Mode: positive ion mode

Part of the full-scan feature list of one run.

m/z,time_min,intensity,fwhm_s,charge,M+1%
174.127,5.32,2.6e4,3,1,12
298.274,5.33,5.8e3,3,1,27
387.323,5.33,5.8e4,2,1,20
279.092,5.33,8.9e3,8,-,-
324.235,5.34,2.4e4,2,1,20
134.117,5.39,5.8e3,122,-,-
605.549,5.41,6.5e3,17,-,-
453.166,5.41,7.9e3,3,1,27
437.192,5.42,2.8e4,3,1,21
415.210,5.42,7.8e3,3,1,30
429.367,5.44,2.6e4,2,1,22
346.198,5.44,2.2e4,3,1,19
482.321,5.45,8.9e3,3,1,29
521.216,5.45,7.7e3,3,1,26
459.465,5.45,4.6e4,3,1,7
238.112,5.45,4.5e4,2,2,24
325.138,5.45,1.2e4,3,1,16
159.076,5.45,1.2e4,3,-,-
307.128,5.45,1.1e4,3,1,16
459.631,5.45,8.0e3,2,-,-
230.122,5.45,7.8e3,3,2,40
236.999,5.46,5.2e3,22,-,-
288.197,5.48,2.9e4,3,1,16
413.337,5.49,7.3e4,2,1,22
370.294,5.49,1.3e4,2,-,-
337.234,5.49,5.9e3,4,-,-
293.206,5.50,6.2e3,6,1,19
302.305,5.50,5.2e4,2,1,16
468.307,5.50,8.9e3,3,1,26
457.228,5.51,8.3e3,3,1,27
279.095,5.51,5.1e4,1,1,18
298.044,5.51,3.6e4,2,-,-
88.952,5.51,2.2e4,2,-,-
198.939,5.51,1.4e4,68,-,-
318.876,5.51,1.3e4,1,-,-
188.918,5.51,1.3e4,1,-,-
316.054,5.51,1.2e4,1,-,-
231.907,5.51,1.0e4,32,-,-
255.945,5.52,1.5e4,30,-,-
539.209,5.52,1.4e4,3,1,23
272.933,5.52,8.1e3,8,-,-
605.551,5.53,6.6e3,6,-,-
258.278,5.53,8.2e3,2,1,17
357.278,5.54,1.0e4,3,1,31
531.268,5.54,8.9e3,2,1,26
318.299,5.54,1.2e4,3,1,20
272.200,5.55,1.6e4,3,1,16
459.378,5.56,7.4e3,3,1,27
288.200,5.58,5.0e4,3,1,16
455.383,5.59,1.0e4,3,1,26
603.533,5.60,5.1e3,33,-,-
382.316,5.62,1.7e4,3,1,19
175.133,5.62,7.7e3,3,-,-
149.059,5.62,8.9e3,3,-,-
282.277,5.62,8.6e3,3,-,-
253.633,5.63,2.3e4,3,-,-
104.106,5.63,2.2e4,3,-,-
490.290,5.63,8.8e3,3,1,23
321.129,5.63,8.2e3,3,1,20
353.078,5.63,5.6e3,3,1,17
552.259,5.63,5.2e3,3,1,34
253.629,5.63,2.0e4,2,-,-
627.533,5.63,5.2e3,111,-,-
255.945,5.64,1.3e4,40,-,-
357.279,5.64,2.4e4,3,1,23
396.310,5.64,8.1e3,3,1,26
263.201,5.64,5.9e3,3,-,-
236.643,5.65,5.4e3,3,2,32
350.254,5.66,6.0e3,5,1,26
237.002,5.66,5.0e3,3,-,-
518.319,5.67,8.3e3,3,1,23
279.096,5.68,8.2e3,4,-,-
272.933,5.68,8.6e3,4,-,-
494.324,5.69,1.8e4,3,1,24
228.270,5.69,4.5e4,3,1,13
272.936,5.71,8.1e3,5,-,-
284.292,5.72,3.4e4,3,-,-
300.290,5.72,3.2e4,3,1,19
266.284,5.72,1.2e4,2,1,17
252.269,5.72,7.9e3,2,-,-
264.268,5.72,6.0e3,3,-,-
322.270,5.73,1.4e4,3,1,22
289.143,5.74,5.5e4,3,1,14
149.059,5.74,7.9e3,3,-,-
416.338,5.76,1.5e4,3,1,25
245.615,5.77,5.6e3,3,-,-
452.278,5.78,4.4e4,3,1,19
374.318,5.78,1.0e4,3,1,26
447.181,5.78,5.5e3,3,-,-
242.285,5.79,9.7e3,3,-,-
308.618,5.80,6.6e3,3,2,33
266.641,5.80,5.0e4,3,-,-
104.106,5.80,4.6e4,3,1,5
516.307,5.80,2.0e4,3,1,23
578.276,5.80,1.0e4,3,1,29
494.552,5.80,6.4e3,2,-,-
478.292,5.81,7.5e3,7,-,-
446.328,5.82,7.9e3,3,1,28
304.301,5.82,1.4e4,3,1,22
258.278,5.82,1.2e4,3,-,-
255.193,5.83,2.8e4,3,-,-
482.324,5.83,5.4e3,3,1,31
277.236,5.84,7.9e3,3,-,-
272.936,5.84,7.6e3,11,-,-
277.239,5.85,7.7e3,2,1,17
322.294,5.85,5.8e3,3,-,-
256.299,5.85,6.3e3,3,-,-
343.245,5.86,3.9e4,3,1,17
321.265,5.86,2.1e4,2,-,-
511.157,5.86,2.1e4,3,1,20
527.130,5.86,1.2e4,3,1,28
302.305,5.87,1.9e4,3,1,19
478.294,5.88,2.6e4,3,1,22
337.274,5.88,1.1e4,3,1,25
415.353,5.89,1.4e4,3,1,22
502.292,5.90,2.3e4,3,1,22
361.274,5.90,1.0e4,5,1,23
542.320,5.91,9.1e3,3,1,24
568.341,5.91,5.2e3,3,1,32
279.647,5.91,2.4e4,3,-,-
605.549,5.92,7.6e3,24,-,-
291.646,5.92,7.4e3,3,2,33
544.340,5.93,2.4e4,3,1,28
442.351,5.93,8.8e3,4,1,27
291.196,5.93,6.4e3,2,-,-
198.938,5.94,5.9e3,3,-,-
482.324,5.96,4.2e4,3,1,21
260.638,5.96,9.1e3,4,-,-
526.291,5.97,3.0e4,3,1,27
568.337,5.99,5.5e4,3,1,27
303.647,5.99,1.4e4,3,2,36
302.214,5.99,7.4e3,4,1,22
337.274,5.99,1.5e4,3,1,22
590.320,5.99,7.5e3,4,-,-
473.197,6.00,3.4e4,3,1,16
500.273,6.00,2.3e4,3,1,23
516.238,6.00,1.9e4,2,1,20
460.281,6.00,1.3e4,3,1,23
479.185,6.00,1.1e4,3,-,-
361.273,6.00,1.0e4,4,1,27
478.514,6.00,9.2e3,2,-,-
497.197,6.00,9.1e3,3,-,-
325.321,6.00,8.7e3,3,1,22
524.276,6.00,8.1e3,3,-,-
455.185,6.00,7.9e3,3,-,-
540.238,6.00,5.5e3,3,1,26
457.399,6.01,1.1e4,3,-,-
349.102,6.01,5.6e3,5,2,36
298.043,6.01,3.0e4,2,-,-
362.887,6.01,2.6e4,2,-,-
88.952,6.01,1.5e4,2,-,-
321.211,6.01,1.4e4,1,-,-
198.942,6.01,1.2e4,2,-,-
316.054,6.01,1.2e4,2,1,8
101.950,6.01,1.0e4,1,-,-
318.876,6.01,9.2e3,1,-,-
231.908,6.01,8.3e3,27,-,-
319.196,6.01,7.9e3,3,-,-
603.292,6.02,3.6e4,4,-,-
659.249,6.02,1.9e4,4,1,30
330.127,6.02,1.8e4,4,2,36
643.281,6.02,1.6e4,4,1,30
627.293,6.02,6.4e3,3,-,-
314.302,6.02,5.8e3,3,-,-
520.572,6.02,5.6e4,3,1,10
604.293,6.02,4.7e4,3,1,26
291.646,6.02,3.8e4,3,2,29
566.321,6.02,2.6e4,2,1,24
459.355,6.02,2.0e4,3,-,-
321.624,6.02,1.8e4,3,2,40
271.660,6.02,1.6e4,3,2,45
621.288,6.02,1.4e4,2,-,-
520.752,6.02,1.3e4,2,-,-
539.314,6.02,9.0e3,2,-,-
558.293,6.02,8.6e3,3,1,20
313.635,6.02,7.6e3,3,2,37
628.293,6.02,7.4e3,3,-,-
483.249,6.02,7.3e3,3,-,-
279.092,6.03,9.9e3,35,-,-
327.076,6.03,5.5e3,4,1,19
436.283,6.04,8.4e3,4,-,-
472.343,6.05,5.5e4,2,1,25
61.008,6.06,7.9e3,129,-,-
370.354,6.08,7.7e3,72,-,-
272.936,6.08,7.1e3,6,-,-
330.336,6.09,1.2e4,3,1,23
761.586,6.10,7.8e3,32,-,-
386.324,6.10,1.1e4,3,1,25
466.293,6.11,7.8e3,3,-,-
235.169,6.12,2.4e4,3,1,16
424.554,6.12,1.2e4,2,-,-
508.342,6.13,2.4e4,3,1,23
81.521,6.13,2.2e4,133,-,-
508.336,6.13,2.6e4,3,1,21
528.308,6.13,7.0e3,3,1,26
273.646,6.13,6.3e3,3,2,33
376.331,6.14,6.5e3,3,1,23
476.272,6.14,6.2e3,3,1,28
365.136,6.14,5.7e3,3,1,24
454.294,6.15,3.9e4,3,1,19
313.274,6.15,3.0e4,3,1,20
246.623,6.15,9.0e3,3,-,-
286.310,6.15,7.6e3,3,1,22
476.279,6.15,5.8e3,2,-,-
492.238,6.15,5.3e3,2,-,-
570.355,6.15,1.6e4,3,1,33
455.294,6.15,8.2e3,3,-,-
304.654,6.16,5.5e3,3,2,47
462.298,6.17,3.0e4,3,1,18
340.322,6.17,8.4e3,4,1,30
104.107,6.17,6.5e4,3,1,5
496.567,6.17,3.4e4,2,1,6
580.292,6.17,3.0e4,3,1,27
279.233,6.17,2.2e4,4,-,-
184.073,6.17,1.7e4,2,-,-
597.281,6.17,1.0e4,3,1,34
276.650,6.17,9.7e3,3,2,25
240.099,6.17,8.9e3,3,-,-
603.296,6.17,6.9e3,4,-,-
336.222,6.17,6.2e3,3,-,-
534.292,6.17,5.9e3,3,1,25
515.313,6.17,5.6e3,2,-,-
309.625,6.18,1.5e4,3,2,31
301.634,6.18,5.8e3,3,2,43
474.357,6.20,2.4e4,3,1,28
259.631,6.20,5.8e3,5,2,27
272.933,6.22,7.0e3,5,-,-
412.342,6.22,5.5e3,3,-,-
184.003,6.23,1.0e4,5,-,-
504.308,6.24,1.2e4,3,1,29
303.231,6.24,9.8e3,3,1,19
605.550,6.24,7.7e3,64,-,-
796.540,6.25,1.4e4,3,1,37
198.939,6.25,5.4e3,16,-,-
225.911,6.25,5.3e3,65,1,18
546.355,6.26,4.0e4,3,1,26
292.655,6.26,1.0e4,2,2,34
752.514,6.27,7.5e4,3,1,37
757.469,6.27,1.5e4,3,-,-
316.232,6.27,7.7e3,3,1,20
375.205,6.27,7.4e3,3,1,22
568.337,6.27,5.5e3,3,1,30
390.338,6.27,5.3e3,3,1,31
291.253,6.28,4.1e4,3,1,16
336.309,6.28,2.8e4,3,1,19
247.125,6.28,1.7e4,3,-,-
151.096,6.28,1.1e4,3,-,-
538.244,6.28,1.1e4,2,-,-
380.336,6.28,1.0e4,3,1,26
329.209,6.28,8.8e3,3,-,-
555.237,6.28,5.9e3,2,-,-
492.240,6.28,5.9e4,3,1,17
335.278,6.28,5.2e4,3,-,-
454.509,6.28,5.0e4,2,-,-
449.198,6.28,4.5e4,3,1,16
713.442,6.28,3.3e4,3,1,34
255.628,6.28,1.8e4,3,-,-
473.267,6.28,1.4e4,2,2,44
454.679,6.28,1.1e4,2,-,-
490.223,6.28,1.1e4,3,1,25
279.096,6.28,9.6e3,3,-,-
433.230,6.28,6.1e3,4,1,27
288.600,6.28,6.0e3,3,-,-
282.277,6.29,8.1e3,3,-,-
472.213,6.29,6.2e3,3,-,-
450.357,6.29,3.1e4,3,1,25
513.263,6.29,1.3e4,3,2,44
259.147,6.29,7.6e3,3,-,-
505.275,6.29,6.5e3,3,2,48
664.726,6.29,5.9e3,2,-,-
603.296,6.30,2.7e4,4,1,22
647.435,6.30,1.0e4,4,-,-
486.298,6.30,9.4e3,2,2,66
669.418,6.31,5.9e4,3,1,28
366.336,6.31,2.2e4,3,1,22
987.566,6.31,1.4e4,2,1,50
482.736,6.31,7.5e3,3,2,43
685.390,6.31,5.5e3,3,1,36
310.629,6.31,5.3e3,3,-,-
991.671,6.31,7.4e4,2,1,46
526.300,6.31,3.4e4,3,2,58
280.174,6.31,2.8e4,3,-,-
599.439,6.31,2.4e4,2,1,26
765.981,6.31,2.3e4,2,2,90
518.732,6.31,2.3e4,3,-,-
498.087,6.31,1.5e4,2,-,-
177.957,6.31,1.4e4,4,-,-
557.796,6.31,1.4e4,3,2,45
318.117,6.31,1.0e4,4,-,-
602.271,6.31,1.0e4,3,-,-
565.785,6.31,9.8e3,3,-,-
500.693,6.31,9.4e3,2,-,-
534.789,6.31,9.4e3,3,1,26
351.202,6.31,9.0e3,3,3,62
105.110,6.31,6.2e3,6,-,-
342.336,6.31,5.7e3,3,-,-
788.982,6.31,5.4e3,3,2,97
619.263,6.31,5.1e3,4,-,-
497.964,6.32,6.1e4,3,-,-
309.625,6.32,5.6e4,4,2,32
762.978,6.32,5.3e4,2,2,80
268.656,6.32,5.2e4,3,-,-
507.322,6.32,5.1e4,2,2,58
597.282,6.32,4.3e4,3,1,28
356.529,6.32,2.8e4,3,3,56
184.074,6.32,2.7e4,4,-,-
564.315,6.32,2.1e4,3,1,32
267.943,6.32,1.9e4,3,-,-
524.301,6.32,1.9e4,3,2,33
496.973,6.32,1.8e4,2,-,-
289.177,6.32,1.6e4,3,2,39
269.643,6.32,1.5e4,2,-,-
797.476,6.32,1.2e4,2,2,88
269.163,6.32,1.2e4,2,-,-
515.545,6.32,1.1e4,2,-,-
374.189,6.32,1.0e4,3,2,39
805.463,6.32,1.0e4,2,2,70
277.665,6.32,1.0e4,4,1,21
500.840,6.32,9.3e3,2,-,-
754.985,6.32,9.0e3,2,2,104
586.304,6.32,8.8e3,4,1,37
297.147,6.32,7.5e3,3,2,30
525.300,6.32,7.4e3,3,2,39
517.312,6.32,6.0e3,2,2,44
648.465,6.32,5.8e3,3,-,-
595.256,6.32,5.6e3,3,-,-
543.274,6.32,5.2e3,3,2,59
301.635,6.32,1.9e4,4,2,39
603.410,6.32,1.2e4,3,-,-
318.616,6.32,1.0e4,3,-,-
620.690,6.32,8.3e3,3,-,-
557.286,6.32,6.7e3,3,-,-
641.366,6.32,6.7e3,4,1,36
289.675,6.32,6.6e3,3,-,-
260.159,6.32,6.1e3,2,-,-
444.367,6.33,3.1e4,3,1,24
502.288,6.33,1.9e4,3,1,33
259.634,6.33,1.7e4,3,-,-
475.214,6.33,1.5e4,3,-,-
240.099,6.33,6.1e3,5,-,-
665.257,6.33,5.6e3,4,1,40
321.182,6.33,5.2e3,3,2,36
618.248,6.33,5.6e3,4,-,-
559.384,6.34,1.8e4,3,-,-
528.320,6.34,1.7e4,3,1,16
604.437,6.34,9.9e3,3,1,31
544.337,6.34,7.4e4,2,1,20
576.655,6.34,1.6e4,2,-,-
280.657,6.35,6.8e4,3,2,25
365.135,6.35,2.7e4,3,1,20
522.589,6.35,1.2e4,2,-,-
272.666,6.35,6.9e3,3,-,-
322.632,6.35,6.7e3,3,2,36
299.169,6.35,5.7e3,3,-,-
532.618,6.35,1.6e4,2,-,-
606.308,6.35,1.2e4,3,1,32
435.308,6.35,6.0e3,4,2,52
553.312,6.36,9.0e3,4,1,25
399.252,6.36,2.2e4,3,-,-
422.324,6.36,2.0e4,3,1,21
421.233,6.37,5.5e4,3,-,-
471.331,6.37,3.2e4,3,-,-
332.332,6.37,3.1e4,3,1,23
400.705,6.37,2.8e4,2,1,16
516.386,6.37,2.0e4,2,1,24
400.808,6.37,9.5e3,2,1,39
488.583,6.37,8.0e3,2,-,-
437.200,6.37,5.2e3,6,-,-
509.286,6.37,8.1e3,4,1,31
465.260,6.37,7.0e3,4,1,26
315.180,6.37,5.8e3,4,-,-
427.306,6.38,4.4e4,3,-,-
472.360,6.38,2.8e4,4,1,25
405.467,6.38,1.2e4,2,-,-
384.307,6.38,1.0e4,4,1,25
214.918,6.38,3.0e4,7,-,-
383.280,6.38,2.9e4,4,-,-
428.333,6.38,2.3e4,4,1,24
271.154,6.38,1.1e4,4,-,-
408.291,6.38,8.8e3,3,1,35
317.210,6.39,2.0e4,3,1,18
356.280,6.39,6.8e3,4,1,24
239.966,6.39,7.0e3,5,-,-
232.927,6.39,5.1e3,7,-,-
184.002,6.40,8.8e3,4,-,-
303.232,6.40,6.8e3,4,1,22
327.248,6.41,5.1e3,5,-,-
316.230,6.43,1.0e4,4,-,-
284.330,6.44,1.5e4,2,-,-
470.383,6.44,1.3e4,3,-,-
278.607,6.44,1.2e4,3,-,-
581.249,6.44,7.8e3,3,1,24
586.241,6.44,6.9e3,3,-,-
806.562,6.44,5.6e3,7,-,-
287.609,6.44,5.2e3,3,-,-
251.645,6.44,2.6e4,3,2,41
279.096,6.44,1.2e4,3,-,-
536.228,6.44,1.1e4,3,1,35
301.609,6.44,1.1e4,4,2,28
268.633,6.44,9.5e3,2,-,-
